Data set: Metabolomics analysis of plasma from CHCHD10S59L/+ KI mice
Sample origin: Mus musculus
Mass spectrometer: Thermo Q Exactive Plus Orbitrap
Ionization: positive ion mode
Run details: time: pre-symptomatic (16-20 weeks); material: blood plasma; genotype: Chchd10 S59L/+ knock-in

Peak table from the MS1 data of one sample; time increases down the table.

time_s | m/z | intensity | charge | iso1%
328 | 104.108 | 5.4e5 | - | -
328 | 124.113 | 5.4e5 | - | -
328 | 187.072 | 5.3e5 | - | -
328 | 305.135 | 3.2e6 | 1 | 14
328 | 144.066 | 2.7e6 | 1 | 7
328 | 231.098 | 2.4e6 | 1 | 10
328 | 203.103 | 2.4e6 | 1 | 7
328 | 153.066 | 2.0e6 | 1 | 6
328 | 245.114 | 1.8e6 | 1 | 10
328 | 180.087 | 1.7e6 | - | -
328 | 219.098 | 1.6e6 | 1 | 9
328 | 185.093 | 1.3e6 | - | -
328 | 233.114 | 1.2e6 | 1 | 13
328 | 337.125 | 1.1e6 | 1 | 14
328 | 217.082 | 9.1e5 | - | -
328 | 261.109 | 8.9e5 | - | -
328 | 249.109 | 7.7e5 | - | -
328 | 335.146 | 7.6e5 | - | -
328 | 159.077 | 7.4e5 | - | -
328 | 275.124 | 6.4e5 | - | -
328 | 291.119 | 6.0e5 | - | -
328 | 215.103 | 6.0e5 | - | -
328 | 85.029 | 5.5e5 | - | -
328 | 97.029 | 5.3e5 | - | -
328 | 247.093 | 5.0e5 | - | -
329 | 351.141 | 6.4e5 | - | -
329 | 494.813 | 5.4e5 | - | -
329 | 323.146 | 1.0e6 | - | -
329 | 223.989 | 6.4e5 | - | -
329 | 359.189 | 5.9e5 | 1 | 31
329 | 339.141 | 1.3e6 | - | -
330 | 98.097 | 5.9e5 | - | -
330 | 116.107 | 7.5e5 | - | -
332 | 267.117 | 2.2e6 | 1 | 15
332 | 344.280 | 1.3e6 | - | -
332 | 160.108 | 6.4e5 | - | -
332 | 154.061 | 5.3e5 | - | -
334 | 321.218 | 9.1e5 | 1 | 21
334 | 342.265 | 5.5e5 | 1 | 20
335 | 86.097 | 3.2e6 | 1 | 7
335 | 189.087 | 2.4e6 | - | -
335 | 173.092 | 2.1e6 | - | -
335 | 171.077 | 1.9e6 | - | -
335 | 143.082 | 1.3e6 | - | -
335 | 203.103 | 1.2e6 | 1 | 6
335 | 231.098 | 1.1e6 | 1 | 11
335 | 245.114 | 7.6e5 | - | -
335 | 321.130 | 7.3e5 | 1 | 10
335 | 219.098 | 7.2e5 | - | -
335 | 233.114 | 5.8e5 | - | -
335 | 185.093 | 5.3e5 | - | -
336 | 74.061 | 1.5e6 | 1 | 4
340 | 467.188 | 6.2e5 | 1 | 23
341 | 168.096 | 5.1e5 | - | -
342 | 315.229 | 1.4e6 | - | -
343 | 174.124 | 1.3e6 | 1 | 10
343 | 142.087 | 6.3e5 | 1 | 9
343 | 172.120 | 1.4e6 | 1 | 8
343 | 215.176 | 7.1e5 | - | -
344 | 559.333 | 1.1e6 | 1 | 34
344 | 98.097 | 4.8e5 | - | -
345 | 116.107 | 1.1e6 | 1 | 6
346 | 681.497 | 7.6e5 | 2 | 75
346 | 287.234 | 2.5e6 | 1 | 14
347 | 363.229 | 6.6e5 | 1 | 25
348 | 456.333 | 6.4e5 | 1 | 29
348 | 335.197 | 1.8e6 | 1 | 23
348 | 72.082 | 8.9e5 | - | -
349 | 608.387 | 1.2e6 | 1 | 32
349 | 149.101 | 7.4e5 | - | -
349 | 314.197 | 1.1e6 | - | -
349 | 112.076 | 6.1e5 | - | -
349 | 667.481 | 5.5e5 | 2 | 80
349 | 380.096 | 5.3e5 | - | -
349 | 467.188 | 5.0e5 | 1 | 23
350 | 170.118 | 1.1e6 | - | -
350 | 173.093 | 8.3e5 | - | -
350 | 143.082 | 6.2e5 | - | -
350 | 237.087 | 5.9e5 | - | -
350 | 231.098 | 5.3e5 | - | -
350 | 203.103 | 5.0e5 | - | -
350 | 209.118 | 4.8e5 | - | -
350 | 319.151 | 9.5e5 | 1 | 11
350 | 189.087 | 8.9e5 | 1 | 11
350 | 143.073 | 8.8e5 | - | -
350 | 305.135 | 8.6e5 | - | -
350 | 171.077 | 7.9e5 | - | -
350 | 323.145 | 5.2e5 | - | -
350 | 166.087 | 1.7e6 | - | -
350 | 179.111 | 1.6e6 | - | -
350 | 120.081 | 1.3e6 | 1 | 12
350 | 374.209 | 9.6e5 | 1 | 28
350 | 339.141 | 7.1e5 | - | -
350 | 577.413 | 4.9e5 | 1 | 56
351 | 337.213 | 8.8e5 | 1 | 24
351 | 114.092 | 6.4e5 | - | -
351 | 158.084 | 5.2e5 | - | -
351 | 150.128 | 6.2e5 | - | -
351 | 226.144 | 2.6e6 | - | -
351 | 115.055 | 1.0e6 | 1 | 16
351 | 409.188 | 8.4e5 | 1 | 27
351 | 136.112 | 6.5e5 | 1 | 14
351 | 206.095 | 5.4e5 | - | -
351 | 132.102 | 2.4e6 | - | -
351 | 117.058 | 1.2e6 | - | -
351 | 160.076 | 9.4e5 | - | -
352 | 191.107 | 1.8e6 | - | -
352 | 130.065 | 1.8e6 | 1 | 9
352 | 144.066 | 1.6e6 | - | -
352 | 120.081 | 1.5e6 | - | -
352 | 143.073 | 1.4e6 | - | -
352 | 142.065 | 1.0e6 | 1 | 12
352 | 230.093 | 8.3e5 | - | -
352 | 94.066 | 5.7e5 | - | -
352 | 243.171 | 5.4e5 | - | -
352 | 192.066 | 1.6e6 | - | -
352 | 74.097 | 1.3e6 | - | -
352 | 366.276 | 1.1e6 | 1 | 23
352 | 157.076 | 1.1e6 | - | -
352 | 207.106 | 5.9e5 | - | -
352 | 136.076 | 5.8e5 | - | -
352 | 181.109 | 5.5e5 | - | -
352 | 218.093 | 4.8e5 | - | -
352 | 209.093 | 3.4e6 | 1 | 10
352 | 329.244 | 1.2e6 | 1 | 20
352 | 61.041 | 9.8e5 | - | -
352 | 145.076 | 6.0e5 | - | -
352 | 316.249 | 1.4e6 | 1 | 18
352 | 243.054 | 1.0e6 | - | -
352 | 358.214 | 6.6e5 | 1 | 24
353 | 323.234 | 1.3e6 | 1 | 20
353 | 365.107 | 1.3e6 | 1 | 16
353 | 158.118 | 1.3e6 | - | -
353 | 231.075 | 8.7e5 | - | -
353 | 86.061 | 7.6e5 | - | -
353 | 396.059 | 5.9e5 | 1 | 18
354 | 475.134 | 1.0e6 | 1 | 21
354 | 362.242 | 9.7e5 | 1 | 22
354 | 61.041 | 7.9e5 | - | -
354 | 289.101 | 6.8e5 | - | -
355 | 385.037 | 1.8e6 | 1 | 15
355 | 72.082 | 1.5e6 | - | -
355 | 252.075 | 8.1e5 | - | -
355 | 317.049 | 7.6e5 | 1 | 17
356 | 116.107 | 1.0e6 | 1 | 8
356 | 211.069 | 2.5e6 | 1 | 10
356 | 169.986 | 1.3e6 | - | -
356 | 282.230 | 5.7e5 | - | -
356 | 210.111 | 6.7e5 | - | -
356 | 475.365 | 6.1e5 | 1 | 27
357 | 497.347 | 1.0e6 | 1 | 33
357 | 191.082 | 6.4e5 | - | -
357 | 173.079 | 5.0e5 | - | -
357 | 174.124 | 1.1e6 | - | -
357 | 61.041 | 7.6e5 | - | -
358 | 102.092 | 1.0e6 | - | -
358 | 226.916 | 6.4e5 | - | -
358 | 83.061 | 9.5e5 | - | -
359 | 118.087 | 1.3e6 | - | -
359 | 90.986 | 7.2e5 | - | -
359 | 158.985 | 5.1e5 | - | -
361 | 227.041 | 7.2e5 | - | -
361 | 128.071 | 8.4e5 | - | -
361 | 305.961 | 4.9e5 | - | -
361 | 116.071 | 1.8e6 | - | -
362 | 500.907 | 1.8e6 | - | -
362 | 839.845 | 1.5e6 | - | -
362 | 91.981 | 1.7e6 | - | -
363 | 737.362 | 1.1e6 | 2 | 72
363 | 364.932 | 1.7e6 | - | -
363 | 226.862 | 8.8e5 | - | -
363 | 90.954 | 4.8e5 | - | -
363 | 80.949 | 1.1e6 | - | -
363 | 319.151 | 3.0e6 | - | -
363 | 805.349 | 1.8e6 | 1 | 12
363 | 327.117 | 1.7e6 | 1 | 12
363 | 704.870 | 1.4e6 | - | -
364 | 203.053 | 8.2e5 | - | -
365 | 771.356 | 1.8e6 | - | -
365 | 839.343 | 8.5e5 | - | -
365 | 170.079 | 2.4e6 | - | -
366 | 668.872 | 1.6e6 | - | -
366 | 128.071 | 8.8e5 | - | -
366 | 159.968 | 3.2e6 | - | -
366 | 92.982 | 8.7e5 | - | -
366 | 227.042 | 8.2e5 | - | -
366 | 128.071 | 8.1e5 | - | -
366 | 91.000 | 5.0e5 | - | -
367 | 202.069 | 1.6e6 | - | -
367 | 80.949 | 1.5e6 | - | -
367 | 158.985 | 6.6e5 | - | -
368 | 657.368 | 6.3e5 | - | -
368 | 703.367 | 7.4e5 | - | -
368 | 132.004 | 1.9e6 | - | -
369 | 135.003 | 1.1e6 | - | -
369 | 270.978 | 7.0e5 | - | -
369 | 199.991 | 6.0e5 | - | -
369 | 230.064 | 2.5e6 | - | -
370 | 90.968 | 1.2e6 | - | -
370 | 558.858 | 4.8e5 | - | -
370 | 228.085 | 8.6e5 | - | -
370 | 90.954 | 4.8e5 | - | -
370 | 245.064 | 3.5e6 | 1 | 9
370 | 420.886 | 2.1e6 | - | -
370 | 636.882 | 1.5e6 | - | -
370 | 128.071 | 8.6e5 | - | -
370 | 433.094 | 8.2e5 | - | -
371 | 211.069 | 2.7e6 | 1 | 8
371 | 556.861 | 1.5e6 | - | -
371 | 624.849 | 1.3e6 | - | -
371 | 422.883 | 9.8e5 | - | -
371 | 760.824 | 8.2e5 | - | -
371 | 156.063 | 7.7e5 | - | -
371 | 82.946 | 6.1e5 | - | -
371 | 379.122 | 5.4e5 | - | -
371 | 828.813 | 5.3e5 | - | -
371 | 352.898 | 1.7e6 | - | -
371 | 488.874 | 1.4e6 | - | -
371 | 354.895 | 7.3e5 | - | -
371 | 867.822 | 6.4e5 | - | -
371 | 490.871 | 5.4e5 | - | -
371 | 184.058 | 5.3e5 | - | -
372 | 432.919 | 2.6e6 | - | -
372 | 160.969 | 1.2e6 | - | -
373 | 141.066 | 1.2e6 | - | -
373 | 400.027 | 6.1e5 | - | -
373 | 468.015 | 5.0e5 | - | -
373 | 332.039 | 1.3e6 | - | -
373 | 772.859 | 1.1e6 | - | -
373 | 227.042 | 7.2e5 | - | -
373 | 310.057 | 7.0e5 | - | -
373 | 310.020 | 6.8e5 | - | -
373 | 288.218 | 6.5e5 | - | -
373 | 217.020 | 5.0e5 | - | -
374 | 128.071 | 8.5e5 | - | -
374 | 116.071 | 1.8e6 | - | -
374 | 692.837 | 1.0e6 | - | -
375 | 226.862 | 6.0e5 | - | -
376 | 103.055 | 9.5e5 | - | -
376 | 414.013 | 8.8e5 | - | -
376 | 753.953 | 5.8e5 | - | -
376 | 549.989 | 1.2e6 | - | -
376 | 482.001 | 1.0e6 | - | -
376 | 128.071 | 1.1e6 | - | -
376 | 617.976 | 7.8e5 | 1 | 16
376 | 278.038 | 6.4e5 | - | -
376 | 685.964 | 6.0e5 | - | -
377 | 90.986 | 7.5e5 | - | -
377 | 158.985 | 5.2e5 | - | -
377 | 74.061 | 6.2e5 | - | -
378 | 103.055 | 9.8e5 | 1 | 12
378 | 83.061 | 8.3e5 | - | -
378 | 128.071 | 1.2e6 | - | -
378 | 114.092 | 5.1e5 | - | -
379 | 211.069 | 1.8e6 | - | -
379 | 248.126 | 2.2e6 | 1 | 15
379 | 83.061 | 1.2e6 | - | -
379 | 61.041 | 9.1e5 | - | -
379 | 150.128 | 5.6e5 | - | -
379 | 123.100 | 5.5e5 | - | -
380 | 74.097 | 8.0e5 | - | -
380 | 252.075 | 3.0e6 | 1 | 15
380 | 312.107 | 1.6e6 | 1 | 18
380 | 128.071 | 1.2e6 | - | -
380 | 136.112 | 9.3e5 | - | -
380 | 289.101 | 6.7e5 | - | -
381 | 317.184 | 1.1e6 | 1 | 19
381 | 181.109 | 7.2e5 | - | -
381 | 282.230 | 6.5e5 | 1 | 17
381 | 158.118 | 5.8e5 | - | -
381 | 362.242 | 5.0e5 | - | -
382 | 102.092 | 2.8e6 | 1 | 4
382 | 74.097 | 7.7e5 | - | -
382 | 173.079 | 5.1e5 | - | -
382 | 106.087 | 1.4e6 | - | -
382 | 223.142 | 1.2e6 | 1 | 12
382 | 194.115 | 5.8e5 | - | -
382 | 151.116 | 5.6e5 | - | -
383 | 120.081 | 1.7e6 | - | -
383 | 217.105 | 5.3e5 | - | -
383 | 82.946 | 6.2e5 | - | -
383 | 61.041 | 9.1e5 | - | -
384 | 176.129 | 9.3e5 | 1 | 10
384 | 624.849 | 7.3e5 | 1 | 10
384 | 225.085 | 5.7e5 | - | -
384 | 364.122 | 2.3e6 | 1 | 11
384 | 420.886 | 2.2e6 | 1 | 6
384 | 162.076 | 2.2e6 | 1 | 6
384 | 82.946 | 2.0e6 | - | -
384 | 352.898 | 2.0e6 | 1 | 5
384 | 488.874 | 1.4e6 | 1 | 7
384 | 210.111 | 1.2e6 | 1 | 11
384 | 169.986 | 1.1e6 | - | -
384 | 556.861 | 9.8e5 | - | -
384 | 173.092 | 8.9e5 | - | -
384 | 143.082 | 8.6e5 | - | -
384 | 410.857 | 8.0e5 | - | -
384 | 113.071 | 7.3e5 | - | -
384 | 170.118 | 6.9e5 | - | -
384 | 206.894 | 6.7e5 | - | -
384 | 281.905 | 6.1e5 | - | -
384 | 195.074 | 5.9e5 | - | -
384 | 347.231 | 5.9e5 | - | -
384 | 189.087 | 5.8e5 | - | -
384 | 200.053 | 5.8e5 | - | -
384 | 171.077 | 5.6e5 | - | -
384 | 478.845 | 5.5e5 | - | -
384 | 104.108 | 5.5e5 | - | -
384 | 342.140 | 5.3e5 | - | -
384 | 412.854 | 5.2e5 | - | -
384 | 111.056 | 4.9e5 | - | -
384 | 83.061 | 1.3e6 | - | -
384 | 202.069 | 1.1e6 | 1 | 9
384 | 114.067 | 6.5e5 | - | -
385 | 327.117 | 2.1e6 | 1 | 11
385 | 347.146 | 7.1e5 | 1 | 16
385 | 301.140 | 6.1e5 | - | -
385 | 182.986 | 5.2e5 | - | -
385 | 303.156 | 5.1e5 | - | -
385 | 304.895 | 4.8e5 | - | -
385 | 301.213 | 5.1e5 | 1 | 13
385 | 288.171 | 7.5e5 | 1 | 19
385 | 72.082 | 5.3e5 | - | -
386 | 475.365 | 6.2e5 | 1 | 30
386 | 497.348 | 9.5e5 | 1 | 31
387 | 61.041 | 7.1e5 | - | -
388 | 61.041 | 7.4e5 | - | -
389 | 150.078 | 8.3e5 | 1 | 7
389 | 61.041 | 7.2e5 | - | -
389 | 449.373 | 5.4e5 | - | -
390 | 246.207 | 1.1e6 | 1 | 16
390 | 516.004 | 1.6e6 | - | -
390 | 244.054 | 1.6e6 | 1 | 9
390 | 380.029 | 1.1e6 | 1 | 9
390 | 651.980 | 5.7e5 | 1 | 18
390 | 215.176 | 9.4e5 | 1 | 19
391 | 329.143 | 1.7e6 | 1 | 15
391 | 397.131 | 1.7e6 | - | -
391 | 106.087 | 1.6e6 | - | -
391 | 448.017 | 1.6e6 | 1 | 15
391 | 465.119 | 8.7e5 | - | -
391 | 583.992 | 8.5e5 | - | -
391 | 533.106 | 7.8e5 | - | -
391 | 601.094 | 6.6e5 | - | -
391 | 87.100 | 2.4e6 | - | -
391 | 61.041 | 7.6e5 | - | -
392 | 83.061 | 1.2e6 | - | -
393 | 185.165 | 2.0e6 | 1 | 12
393 | 115.087 | 4.9e5 | - | -
394 | 211.069 | 3.4e6 | 1 | 8
394 | 230.064 | 3.4e6 | 1 | 7
394 | 210.111 | 2.2e6 | 1 | 11
394 | 218.920 | 1.6e6 | - | -
394 | 82.946 | 1.5e6 | - | -
394 | 347.232 | 8.7e5 | - | -
394 | 170.118 | 8.5e5 | - | -
394 | 173.093 | 8.1e5 | - | -
394 | 143.082 | 7.6e5 | - | -
394 | 113.071 | 7.3e5 | - | -
394 | 420.886 | 7.3e5 | - | -
394 | 125.071 | 6.3e5 | - | -
394 | 352.899 | 6.1e5 | - | -
394 | 111.056 | 5.9e5 | - | -
394 | 171.077 | 5.5e5 | - | -
394 | 281.905 | 5.0e5 | - | -
394 | 232.093 | 4.9e5 | - | -
395 | 86.061 | 5.2e5 | - | -
395 | 319.151 | 2.9e6 | 1 | 13
395 | 342.140 | 6.1e5 | - | -
396 | 246.207 | 1.9e6 | - | -
397 | 507.273 | 7.6e5 | 1 | 43
397 | 61.041 | 7.3e5 | - | -
397 | 318.241 | 5.9e5 | - | -
397 | 282.280 | 5.1e5 | 1 | 22
397 | 114.092 | 4.8e5 | - | -
398 | 116.107 | 2.0e6 | - | -
398 | 249.160 | 1.1e6 | 1 | 17
398 | 72.082 | 6.4e5 | - | -
398 | 338.245 | 3.2e6 | - | -
398 | 362.021 | 1.7e6 | - | -
398 | 421.341 | 9.1e5 | - | -
398 | 112.076 | 5.3e5 | - | -
399 | 165.055 | 3.5e6 | 1 | 10
399 | 118.087 | 2.3e6 | - | -
399 | 360.227 | 1.5e6 | - | -
399 | 74.097 | 1.0e6 | 1 | 6
399 | 147.044 | 8.0e5 | - | -
399 | 149.101 | 5.5e5 | - | -
399 | 97.040 | 4.9e5 | - | -
399 | 123.045 | 1.7e6 | 1 | 8
399 | 119.050 | 1.4e6 | - | -
399 | 88.076 | 1.3e6 | - | -
399 | 227.049 | 6.7e5 | - | -
399 | 339.248 | 5.8e5 | 1 | 10
399 | 399.359 | 5.1e5 | - | -
399 | 116.071 | 2.5e6 | 1 | 7
399 | 526.294 | 1.7e6 | 1 | 31
399 | 548.276 | 5.5e5 | 1 | 30
400 | 83.061 | 1.3e6 | - | -
400 | 242.926 | 1.7e6 | 1 | 4
